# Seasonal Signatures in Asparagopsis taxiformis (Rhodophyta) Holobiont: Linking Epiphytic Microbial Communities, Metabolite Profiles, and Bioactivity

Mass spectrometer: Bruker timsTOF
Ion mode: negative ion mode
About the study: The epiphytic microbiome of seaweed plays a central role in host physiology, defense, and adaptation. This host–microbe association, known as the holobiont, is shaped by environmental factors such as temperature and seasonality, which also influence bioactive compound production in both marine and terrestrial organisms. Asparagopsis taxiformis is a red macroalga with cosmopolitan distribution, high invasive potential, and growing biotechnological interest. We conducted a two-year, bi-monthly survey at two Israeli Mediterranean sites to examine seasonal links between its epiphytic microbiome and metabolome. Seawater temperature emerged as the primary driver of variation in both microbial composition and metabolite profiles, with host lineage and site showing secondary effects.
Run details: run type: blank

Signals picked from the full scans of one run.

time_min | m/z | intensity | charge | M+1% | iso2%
0.18 | 143.915 | 1.5e3 | - | - | -
0.45 | 119.947 | 1.5e4 | - | - | -
0.45 | 134.895 | 7.0e3 | - | - | -
0.49 | 116.972 | 3.6e3 | - | - | -
0.49 | 352.863 | 3.2e3 | - | - | -
0.51 | 249.126 | 1.1e4 | - | - | -
0.51 | 440.860 | 6.1e3 | - | - | -
0.51 | 186.114 | 5.8e3 | - | - | -
0.51 | 506.832 | 4.9e3 | - | - | -
0.51 | 120.067 | 4.2e3 | - | - | -
0.51 | 118.952 | 4.2e3 | - | - | -
0.51 | 347.887 | 3.2e3 | - | - | -
0.51 | 546.825 | 3.0e3 | - | - | -
0.51 | 246.898 | 2.7e3 | - | - | -
0.51 | 458.827 | 2.7e3 | - | - | -
0.51 | 148.061 | 2.6e3 | - | - | -
0.51 | 392.855 | 2.4e3 | - | - | -
0.51 | 219.992 | 2.2e3 | - | - | -
0.51 | 144.965 | 1.7e3 | - | - | -
0.51 | 310.935 | 1.6e3 | - | - | -
0.54 | 400.868 | 1.4e4 | - | - | -
0.54 | 334.896 | 1.2e4 | - | - | -
0.54 | 294.904 | 8.9e3 | - | - | -
0.54 | 312.914 | 5.4e3 | - | - | -
0.54 | 612.796 | 3.6e3 | - | - | -
0.54 | 239.078 | 3.4e3 | - | - | -
0.54 | 367.883 | 3.0e3 | - | - | -
0.54 | 416.842 | 2.4e3 | - | - | -
0.54 | 606.780 | 1.8e3 | - | - | -
0.56 | 228.932 | 1.1e4 | - | - | -
0.56 | 206.950 | 8.4e3 | - | - | -
0.56 | 344.878 | 3.1e3 | - | - | -
0.56 | 500.815 | 2.9e3 | - | - | -
0.56 | 350.870 | 2.8e3 | - | - | -
0.56 | 364.874 | 2.3e3 | - | - | -
0.56 | 417.856 | 2.0e3 | - | - | -
0.56 | 456.834 | 1.9e3 | - | - | -
0.58 | 291.896 | 2.0e3 | - | - | -
0.58 | 270.942 | 1.6e3 | - | - | -
0.58 | 376.907 | 1.6e3 | - | - | -
0.60 | 162.960 | 3.0e3 | - | - | -
0.60 | 140.978 | 2.3e3 | - | - | -
0.60 | 397.860 | 2.3e3 | - | - | -
0.60 | 450.842 | 2.0e3 | - | - | -
0.60 | 310.878 | 2.0e3 | - | - | -
0.63 | 434.845 | 2.9e3 | - | - | -
0.63 | 311.892 | 2.3e3 | - | - | -
0.63 | 204.971 | 1.5e3 | - | - | -
0.67 | 156.943 | 2.0e3 | - | - | -
0.67 | 204.913 | 1.8e3 | - | - | -
0.67 | 224.916 | 1.8e3 | - | - | -
0.70 | 143.916 | 1.6e3 | - | - | -
0.70 | 308.884 | 1.6e3 | - | - | -
0.74 | 262.907 | 1.9e3 | - | - | -
0.74 | 306.897 | 1.8e3 | - | - | -
0.79 | 195.906 | 1.9e3 | - | - | -
0.86 | 272.883 | 1.6e3 | - | - | -
0.89 | 204.971 | 1.6e3 | - | - | -
0.91 | 346.847 | 1.6e3 | - | - | -
0.92 | 264.908 | 1.7e3 | - | - | -
0.94 | 194.906 | 9.5e3 | - | - | -
1.03 | 224.916 | 1.7e3 | - | - | -
1.16 | 140.978 | 1.5e3 | - | - | -
1.28 | 255.233 | 1.7e3 | - | - | -
1.39 | 142.996 | 1.8e3 | - | - | -
1.68 | 201.026 | 2.6e3 | - | - | -
1.78 | 174.993 | 1.6e3 | - | - | -
1.88 | 143.916 | 1.5e3 | - | - | -
1.92 | 116.951 | 1.7e3 | - | - | -
1.94 | 195.906 | 1.5e3 | - | - | -
2.02 | 134.923 | 2.0e3 | - | - | -
2.16 | 346.847 | 1.5e3 | - | - | -
2.17 | 195.906 | 1.6e3 | - | - | -
2.29 | 162.960 | 1.6e3 | - | - | -
2.64 | 142.996 | 1.7e3 | - | - | -
2.79 | 174.992 | 1.6e3 | - | - | -
3.12 | 346.846 | 1.6e3 | - | - | -
3.39 | 174.992 | 1.5e3 | - | - | -
3.41 | 140.978 | 1.5e3 | - | - | -
3.97 | 235.905 | 1.6e3 | - | - | -
4.25 | 306.897 | 2.2e3 | - | - | -
4.25 | 116.951 | 1.6e3 | - | - | -
4.30 | 420.187 | 3.3e3 | - | - | -
4.40 | 346.849 | 1.5e3 | - | - | -
4.44 | 347.886 | 1.5e3 | - | - | -
4.52 | 308.884 | 1.7e3 | - | - | -
4.56 | 262.908 | 1.9e3 | - | - | -
4.61 | 364.874 | 2.4e3 | - | - | -
4.64 | 156.943 | 2.3e3 | - | - | -
4.66 | 361.868 | 1.7e3 | - | - | -
4.68 | 450.841 | 1.7e3 | - | - | -
4.69 | 311.893 | 2.2e3 | - | - | -
4.73 | 328.880 | 5.8e3 | - | - | -
4.81 | 264.926 | 1.7e3 | - | - | -
4.83 | 417.857 | 2.1e3 | - | - | -
4.83 | 246.930 | 1.6e3 | - | - | -
4.92 | 397.860 | 1.8e3 | - | - | -
4.97 | 222.915 | 5.7e3 | - | - | -
4.99 | 142.996 | 1.5e3 | - | - | -
5.04 | 182.989 | 1.9e3 | - | - | -
